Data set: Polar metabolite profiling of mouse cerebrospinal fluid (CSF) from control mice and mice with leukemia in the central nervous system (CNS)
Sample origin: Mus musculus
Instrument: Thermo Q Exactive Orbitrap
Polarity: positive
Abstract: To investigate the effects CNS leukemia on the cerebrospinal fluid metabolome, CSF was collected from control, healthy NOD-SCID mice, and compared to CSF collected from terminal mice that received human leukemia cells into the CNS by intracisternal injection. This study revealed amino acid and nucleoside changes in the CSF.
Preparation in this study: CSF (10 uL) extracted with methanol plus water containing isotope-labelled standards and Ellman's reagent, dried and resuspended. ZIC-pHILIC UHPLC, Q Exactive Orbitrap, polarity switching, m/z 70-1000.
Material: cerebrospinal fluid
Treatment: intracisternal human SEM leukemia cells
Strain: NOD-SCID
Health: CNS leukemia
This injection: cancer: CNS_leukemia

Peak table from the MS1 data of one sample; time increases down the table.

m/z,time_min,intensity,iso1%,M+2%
113.062,3.58,5.0e5,-,-
113.081,3.58,3.3e5,-,-
127.058,3.58,2.8e5,-,-
484.900,3.58,2.7e5,-,-
314.134,3.58,2.3e5,-,-
185.099,3.60,1.8e6,-,-
305.141,3.60,9.2e5,-,-
185.159,3.60,8.7e5,-,-
298.091,3.60,7.8e5,-,-
245.065,3.60,3.2e5,-,-
268.092,3.60,2.9e5,-,-
263.076,3.60,2.5e5,-,-
187.096,3.63,2.3e6,-,-
113.074,3.63,2.2e6,16,40
211.088,3.63,1.6e6,-,-
315.118,3.63,1.3e6,-,-
113.065,3.63,9.8e5,-,-
137.046,3.63,6.9e5,-,-
467.909,3.63,6.0e5,-,-
113.040,3.63,5.8e5,-,-
880.872,3.63,5.2e5,-,-
298.111,3.63,4.9e5,-,-
210.092,3.63,3.7e5,-,-
440.147,3.63,2.9e5,-,-
377.145,3.63,2.9e5,-,-
112.050,3.63,2.8e5,-,-
404.081,3.63,2.7e5,-,-
249.144,3.63,2.3e5,-,-
286.110,3.63,2.2e5,-,-
185.119,3.63,2.2e5,-,-
265.081,3.63,2.1e5,-,-
306.107,3.63,1.6e5,-,-
256.081,3.65,1.8e6,-,-
878.876,3.65,1.2e6,-,-
151.061,3.65,6.2e5,-,-
258.116,3.65,4.0e5,-,-
157.078,3.65,3.4e5,-,-
905.892,3.65,2.6e5,-,-
299.086,3.65,2.1e5,-,-
482.905,3.68,1.2e6,-,-
